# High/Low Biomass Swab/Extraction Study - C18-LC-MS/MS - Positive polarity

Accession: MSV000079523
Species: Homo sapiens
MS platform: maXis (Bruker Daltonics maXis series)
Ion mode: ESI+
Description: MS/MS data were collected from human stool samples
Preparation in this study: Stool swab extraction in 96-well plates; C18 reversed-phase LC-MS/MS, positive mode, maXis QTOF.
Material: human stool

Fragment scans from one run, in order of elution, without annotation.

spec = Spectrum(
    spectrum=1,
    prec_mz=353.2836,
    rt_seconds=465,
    ms2={95.020: 22, 99.061: 54, 101.041: 30, 113.080: 22, 124.118: 18, 129.072: 45, 132.090: 18, 141.169: 21, 147.088: 24, 172.097: 24, 177.136: 17, 182.154: 20, 187.081: 30, 201.066: 23, 217.999: 22, 228.145: 22, 232.884: 21, 240.086: 23, 242.088: 19, 247.244: 42, 267.143: 20, 277.109: 20, 295.130: 22, 296.282: 22, 308.246: 26, 313.295: 20, 317.251: 27, 323.226: 26, 331.210: 19, 331.306: 100, 335.133: 22, 351.214: 19, 351.257: 38, 351.285: 39, 351.344: 44, 353.284: 65}
)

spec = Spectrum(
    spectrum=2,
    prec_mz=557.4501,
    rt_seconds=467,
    ms2={132.992: 17, 133.088: 20, 157.996: 16, 177.112: 14, 177.136: 20, 195.070: 12, 197.063: 14, 210.812: 20, 227.096: 18, 294.161: 13, 301.055: 14, 301.211: 100, 301.983: 12, 302.211: 32, 305.160: 13, 312.268: 17, 323.258: 14, 326.117: 14, 327.220: 11, 327.994: 11, 340.787: 13, 351.220: 11, 356.073: 13, 361.065: 11, 367.851: 11, 369.252: 11, 369.279: 19, 487.105: 16, 487.759: 11, 499.278: 13, 501.101: 11, 521.133: 19, 538.440: 12, 541.233: 16, 554.434: 21, 555.406: 24}
)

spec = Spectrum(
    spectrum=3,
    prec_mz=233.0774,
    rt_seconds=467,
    ms2={87.047: 23, 88.046: 18, 106.948: 16, 107.969: 28, 115.966: 21, 139.086: 22, 156.122: 17, 158.081: 21, 166.949: 21, 172.096: 91, 173.093: 4, 173.205: 16, 178.098: 21, 179.110: 2, 181.077: 21, 189.118: 22, 192.094: 28, 209.973: 2, 215.112: 19, 233.078: 100}
)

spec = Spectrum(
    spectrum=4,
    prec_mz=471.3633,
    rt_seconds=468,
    ms2={80.947: 9, 157.090: 8, 172.100: 15, 181.117: 7, 218.087: 11, 233.079: 11, 254.097: 9, 257.244: 4, 258.252: 9, 303.096: 17, 303.169: 10, 315.170: 10, 342.176: 11, 358.105: 14, 371.827: 10, 380.317: 10, 401.228: 8, 455.176: 9, 468.539: 9, 469.276: 11, 469.311: 15, 469.353: 14, 469.371: 27, 469.418: 1, 469.465: 2, 471.368: 100}
)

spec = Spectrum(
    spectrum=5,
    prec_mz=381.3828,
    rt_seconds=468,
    ms2={80.949: 15, 89.056: 24, 144.111: 4, 151.074: 19, 171.139: 37, 190.093: 39, 271.997: 46, 279.149: 31, 296.189: 49, 301.206: 53, 310.118: 36, 313.203: 18, 320.259: 27, 326.081: 31, 328.967: 52, 331.212: 36, 338.343: 34, 338.380: 23, 339.339: 14, 341.136: 31, 341.323: 38, 343.232: 23, 346.189: 42, 363.286: 31, 367.363: 11, 379.199: 57, 379.244: 42, 379.293: 42, 379.360: 32, 381.387: 100}
)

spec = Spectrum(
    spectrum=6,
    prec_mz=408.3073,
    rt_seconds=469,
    ms2={81.016: 21, 99.119: 23, 123.042: 21, 125.099: 24, 135.119: 33, 173.011: 23, 178.120: 21, 179.086: 28, 184.142: 27, 191.141: 22, 221.174: 95, 222.182: 49, 223.113: 21, 223.184: 21, 225.065: 21, 228.145: 21, 236.165: 35, 244.774: 22, 248.985: 29, 249.169: 24, 250.175: 100, 251.183: 26, 266.174: 37, 277.205: 20, 283.263: 24, 294.177: 21, 303.301: 25, 348.248: 23, 350.061: 23, 360.317: 33, 362.307: 44, 363.346: 25, 375.147: 24, 376.315: 25, 377.333: 26, 406.328: 44}
)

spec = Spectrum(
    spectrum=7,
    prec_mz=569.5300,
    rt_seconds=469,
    ms2={109.099: 12, 137.083: 12, 151.144: 18, 172.097: 11, 181.162: 16, 182.119: 13, 190.112: 23, 197.163: 11, 216.753: 18, 254.096: 14, 255.099: 13, 273.717: 13, 285.284: 16, 289.981: 11, 296.292: 13, 301.209: 14, 311.306: 11, 317.253: 17, 330.241: 14, 331.351: 11, 336.174: 16, 336.816: 14, 337.109: 18, 338.102: 14, 338.146: 15, 339.122: 11, 341.246: 13, 350.660: 19, 406.321: 16, 473.125: 13, 486.385: 13, 535.187: 13, 539.496: 17, 551.471: 13, 551.523: 24, 569.529: 100}
)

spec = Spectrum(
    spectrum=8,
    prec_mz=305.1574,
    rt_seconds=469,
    ms2={107.970: 17, 135.121: 18, 165.969: 18, 173.105: 14, 174.949: 26, 184.885: 22, 190.103: 27, 221.749: 2, 235.135: 21, 244.103: 20, 248.151: 14, 289.101: 18, 302.823: 12, 305.160: 100}
)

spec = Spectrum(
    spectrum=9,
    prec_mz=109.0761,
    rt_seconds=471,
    ms2={80.783: 61, 98.511: 38, 99.514: 32, 109.077: 100}
)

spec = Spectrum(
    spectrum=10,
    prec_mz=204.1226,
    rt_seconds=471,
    ms2={87.042: 76, 101.054: 40, 130.086: 68, 139.114: 29, 142.058: 42, 162.902: 32, 177.192: 31, 180.983: 43, 185.077: 24, 187.100: 26, 188.100: 32, 189.113: 40, 204.120: 100}
)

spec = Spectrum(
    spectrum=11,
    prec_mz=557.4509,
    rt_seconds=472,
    ms2={82.949: 56, 101.059: 70, 112.085: 70, 173.074: 47, 177.115: 77, 180.147: 61, 183.059: 51, 219.178: 54, 223.057: 83, 224.092: 81, 231.041: 51, 247.301: 70, 268.777: 70, 299.298: 53, 302.220: 47, 313.070: 53, 327.199: 54, 345.154: 81, 354.125: 100, 355.128: 70, 357.045: 47, 357.320: 36, 374.093: 49, 405.165: 37, 405.373: 73, 406.334: 67, 413.297: 37, 441.009: 73, 444.146: 51, 445.324: 83, 461.146: 49, 468.166: 63, 515.182: 44, 554.452: 54, 555.228: 73, 555.346: 70}
)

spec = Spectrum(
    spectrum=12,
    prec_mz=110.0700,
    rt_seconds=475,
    ms2={74.954: 74, 88.003: 63, 97.011: 100, 99.038: 6, 100.018: 78}
)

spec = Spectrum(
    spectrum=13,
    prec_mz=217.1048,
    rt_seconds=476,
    ms2={84.079: 19, 115.962: 21, 144.113: 21, 156.988: 21, 158.076: 10, 169.083: 18, 172.103: 15, 174.106: 23, 175.099: 22, 177.094: 23, 179.084: 27, 199.095: 28, 215.123: 23, 217.106: 100}
)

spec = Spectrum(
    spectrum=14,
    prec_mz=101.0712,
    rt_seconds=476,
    ms2={79.016: 39, 83.900: 16, 88.023: 47, 101.069: 100}
)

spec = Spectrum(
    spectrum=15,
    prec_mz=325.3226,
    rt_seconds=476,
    ms2={98.967: 35, 99.042: 36, 102.928: 60, 114.096: 19, 119.089: 29, 123.051: 35, 131.084: 10, 155.145: 27, 183.111: 19, 184.107: 37, 194.080: 32, 194.119: 39, 209.069: 45, 209.135: 5, 227.782: 35, 239.146: 32, 247.244: 22, 257.066: 32, 265.255: 31, 267.270: 100, 268.129: 35, 277.044: 5, 285.273: 46, 286.293: 34, 303.287: 12, 322.026: 4, 323.301: 32, 325.319: 62}
)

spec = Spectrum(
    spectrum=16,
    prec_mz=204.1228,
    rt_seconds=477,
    ms2={121.078: 81, 122.030: 67, 124.078: 53, 130.069: 57, 130.092: 100, 131.091: 80, 144.096: 59, 158.084: 84, 162.068: 49, 175.107: 69, 197.991: 70, 202.094: 76}
)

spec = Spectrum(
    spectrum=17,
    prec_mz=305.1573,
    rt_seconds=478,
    ms2={80.947: 34, 113.066: 41, 113.856: 3, 120.078: 17, 123.117: 52, 171.014: 25, 171.079: 30, 194.077: 20, 208.067: 22, 233.118: 34, 243.091: 25, 244.072: 16, 264.210: 25, 289.098: 34, 303.131: 15, 303.183: 29, 303.232: 30, 305.157: 100}
)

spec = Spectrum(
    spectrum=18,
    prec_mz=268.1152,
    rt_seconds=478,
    ms2={81.069: 12, 83.991: 12, 85.101: 8, 87.047: 14, 101.057: 10, 111.113: 15, 125.046: 13, 138.126: 19, 148.078: 9, 152.080: 9, 165.176: 10, 172.097: 25, 173.104: 8, 182.074: 8, 183.111: 8, 186.113: 59, 190.002: 10, 194.069: 10, 194.091: 7, 195.126: 13, 196.065: 10, 200.129: 10, 205.041: 12, 208.086: 10, 212.090: 13, 221.149: 12, 227.099: 7, 229.231: 10, 233.225: 15, 241.127: 10, 242.184: 14, 244.187: 7, 246.963: 16, 247.232: 17, 266.159: 8, 268.117: 100}
)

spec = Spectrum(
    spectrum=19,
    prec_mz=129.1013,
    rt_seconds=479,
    ms2={87.041: 46, 129.103: 100}
)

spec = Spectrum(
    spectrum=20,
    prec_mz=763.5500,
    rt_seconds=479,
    ms2={173.079: 54, 177.110: 43, 228.996: 59, 239.084: 61, 242.837: 47, 252.869: 55, 313.137: 78, 328.235: 51, 356.185: 41, 358.192: 42, 367.270: 64, 370.193: 64, 371.207: 57, 372.035: 61, 378.323: 54, 381.214: 49, 384.064: 58, 385.176: 47, 425.221: 59, 444.025: 45, 448.329: 53, 463.343: 46, 463.724: 46, 464.705: 59, 477.964: 39, 508.292: 50, 533.979: 42, 561.283: 39, 583.438: 51, 609.855: 59, 624.828: 47, 631.985: 55, 641.461: 58, 756.587: 46, 760.563: 46, 761.007: 100}
)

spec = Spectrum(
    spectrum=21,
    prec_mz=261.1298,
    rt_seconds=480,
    ms2={80.949: 11, 90.984: 12, 126.093: 4, 146.180: 10, 160.090: 9, 172.100: 12, 179.063: 11, 184.098: 10, 186.111: 16, 207.030: 6, 246.133: 9, 261.130: 100}
)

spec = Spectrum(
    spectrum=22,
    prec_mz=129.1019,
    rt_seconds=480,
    ms2={102.065: 22, 119.965: 15, 129.102: 100}
)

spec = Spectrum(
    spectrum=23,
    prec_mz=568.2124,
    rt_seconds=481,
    ms2={102.071: 71, 169.140: 97, 172.098: 54, 196.049: 79, 217.111: 54, 227.180: 72, 253.144: 61, 254.102: 68, 294.707: 83, 308.842: 58, 311.300: 62, 312.761: 66, 313.288: 55, 314.218: 61, 323.173: 79, 325.802: 53, 335.155: 51, 337.106: 100, 337.156: 63, 338.110: 55, 345.188: 53, 346.796: 50, 352.260: 68, 353.878: 53, 369.229: 62, 421.351: 66, 449.901: 54, 472.153: 57, 486.232: 58, 521.184: 61, 533.203: 49, 537.011: 62, 553.262: 49, 564.699: 92, 565.550: 66, 566.364: 55}
)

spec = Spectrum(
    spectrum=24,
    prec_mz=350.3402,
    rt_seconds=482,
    ms2={97.097: 48, 124.036: 35, 125.079: 42, 129.062: 4, 140.148: 68, 164.918: 24, 172.113: 32, 178.164: 54, 187.125: 45, 194.110: 46, 208.076: 12, 211.086: 28, 213.200: 30, 215.065: 30, 233.990: 36, 237.109: 31, 238.817: 23, 240.263: 32, 281.112: 27, 291.168: 10, 295.144: 28, 296.207: 51, 306.321: 36, 308.252: 44, 308.335: 45, 309.289: 45, 310.917: 18, 311.166: 38, 321.306: 13, 348.190: 36, 350.340: 100}
)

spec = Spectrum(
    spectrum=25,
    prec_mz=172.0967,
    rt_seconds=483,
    ms2={85.079: 45, 87.043: 100, 100.080: 57, 114.092: 47, 127.077: 44, 129.071: 37, 154.082: 46, 172.095: 86}
)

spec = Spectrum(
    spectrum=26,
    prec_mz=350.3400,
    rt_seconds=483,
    ms2={95.084: 28, 103.075: 39, 111.127: 41, 122.074: 25, 129.057: 37, 162.136: 33, 167.111: 42, 174.067: 24, 182.197: 21, 191.172: 33, 193.139: 33, 195.118: 43, 198.209: 30, 211.190: 54, 226.222: 35, 227.197: 41, 230.138: 25, 234.075: 25, 249.214: 30, 269.109: 33, 283.109: 22, 291.174: 16, 291.704: 30, 305.243: 34, 309.174: 56, 309.329: 30, 313.253: 9, 333.301: 24, 348.052: 26, 348.219: 20, 350.337: 100}
)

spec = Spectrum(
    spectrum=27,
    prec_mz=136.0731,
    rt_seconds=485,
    ms2={94.063: 46, 120.076: 42, 136.077: 100}
)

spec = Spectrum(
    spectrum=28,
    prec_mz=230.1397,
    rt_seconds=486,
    ms2={87.047: 25, 108.060: 34, 145.127: 33, 149.135: 21, 161.072: 30, 172.099: 46, 173.095: 27, 189.135: 25, 190.123: 26, 190.208: 6, 196.129: 34, 199.114: 17, 211.127: 18, 213.113: 10, 230.140: 100}
)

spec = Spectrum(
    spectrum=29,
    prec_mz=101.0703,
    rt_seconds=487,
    ms2={88.031: 54, 98.006: 43, 101.072: 100}
)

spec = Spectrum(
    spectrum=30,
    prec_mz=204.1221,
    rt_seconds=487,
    ms2={85.956: 4, 101.058: 100, 122.060: 48, 130.085: 41, 135.992: 34, 142.868: 4, 143.062: 42, 144.127: 59, 160.085: 28, 167.144: 35, 168.133: 40, 176.124: 27, 185.004: 27, 185.107: 18, 186.106: 51, 187.084: 28, 204.124: 99}
)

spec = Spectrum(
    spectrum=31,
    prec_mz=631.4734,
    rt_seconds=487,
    ms2={101.083: 19, 158.081: 19, 218.123: 18, 240.917: 19, 252.907: 19, 254.110: 23, 259.139: 14, 268.116: 14, 294.287: 23, 317.887: 17, 336.095: 17, 337.105: 11, 348.316: 17, 350.393: 20, 360.310: 15, 396.690: 13, 397.208: 20, 397.323: 16, 398.009: 18, 407.317: 16, 411.049: 18, 417.130: 25, 439.220: 18, 462.192: 23, 496.324: 19, 497.166: 14, 504.958: 18, 519.188: 16, 605.449: 10, 611.880: 9, 613.721: 10, 614.893: 4, 627.938: 16, 629.439: 16, 629.837: 14, 631.471: 100}
)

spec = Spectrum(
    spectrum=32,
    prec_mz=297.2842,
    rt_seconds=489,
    ms2={95.084: 31, 97.101: 43, 135.117: 37, 162.058: 23, 165.125: 34, 172.103: 42, 196.130: 28, 197.080: 34, 214.124: 26, 221.223: 29, 226.153: 40, 228.139: 27, 239.229: 55, 240.241: 34, 241.170: 11, 253.153: 24, 255.087: 3, 256.174: 46, 257.250: 100, 258.253: 14, 269.191: 16, 279.219: 26}
)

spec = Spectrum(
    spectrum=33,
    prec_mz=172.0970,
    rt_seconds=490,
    ms2={171.058: 37, 171.079: 34, 171.102: 42, 172.098: 100}
)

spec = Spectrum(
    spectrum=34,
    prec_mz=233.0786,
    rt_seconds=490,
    ms2={107.965: 22, 116.146: 39, 130.082: 32, 161.098: 40, 172.097: 81, 173.096: 28, 173.137: 25, 183.011: 31, 183.167: 29, 183.221: 25, 186.144: 30, 198.055: 3, 215.112: 31, 216.098: 33, 219.090: 31, 233.079: 100}
)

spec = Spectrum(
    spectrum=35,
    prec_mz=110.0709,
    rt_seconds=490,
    ms2={102.131: 20, 110.071: 100}
)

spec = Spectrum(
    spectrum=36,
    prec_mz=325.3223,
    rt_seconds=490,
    ms2={90.975: 38, 123.115: 39, 125.133: 39, 127.073: 25, 137.135: 34, 163.064: 50, 169.163: 31, 185.941: 12, 187.168: 32, 198.106: 39, 211.852: 4, 212.081: 39, 214.960: 22, 233.191: 4, 263.103: 24, 263.138: 39, 267.124: 25, 267.273: 34, 279.235: 32, 282.210: 29, 283.286: 40, 285.281: 31, 286.284: 57, 286.340: 57, 287.249: 6, 297.121: 22, 303.287: 33, 323.190: 39, 323.248: 25, 325.320: 100}
)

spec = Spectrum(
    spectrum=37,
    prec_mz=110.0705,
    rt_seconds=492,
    ms2={89.912: 32, 93.126: 8, 100.014: 38, 110.070: 100}
)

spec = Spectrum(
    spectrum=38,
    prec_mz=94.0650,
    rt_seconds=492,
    ms2={82.534: 25, 94.064: 100}
)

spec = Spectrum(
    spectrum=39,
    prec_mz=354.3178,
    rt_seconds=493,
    ms2={75.024: 20, 77.003: 44, 95.033: 29, 96.089: 22, 99.062: 35, 109.064: 21, 123.115: 46, 125.082: 22, 125.137: 26, 131.094: 25, 135.082: 22, 141.110: 20, 147.079: 21, 148.117: 21, 149.103: 22, 161.100: 21, 185.145: 28, 187.171: 20, 197.067: 26, 213.194: 26, 216.922: 26, 230.141: 20, 238.172: 25, 239.048: 25, 255.245: 26, 291.120: 21, 295.277: 30, 313.292: 46, 321.318: 20, 331.303: 100, 331.349: 28, 332.310: 57, 333.320: 25, 337.325: 22, 352.212: 20, 354.317: 97}
)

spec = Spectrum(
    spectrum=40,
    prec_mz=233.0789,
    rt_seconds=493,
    ms2={87.051: 30, 88.046: 33, 130.087: 31, 151.108: 27, 165.923: 26, 172.097: 79, 173.074: 18, 174.075: 32, 176.087: 30, 178.114: 24, 190.105: 30, 191.901: 24, 193.087: 24, 205.126: 33, 216.125: 25, 217.070: 20, 218.105: 22, 220.224: 39, 230.926: 3, 233.080: 100}
)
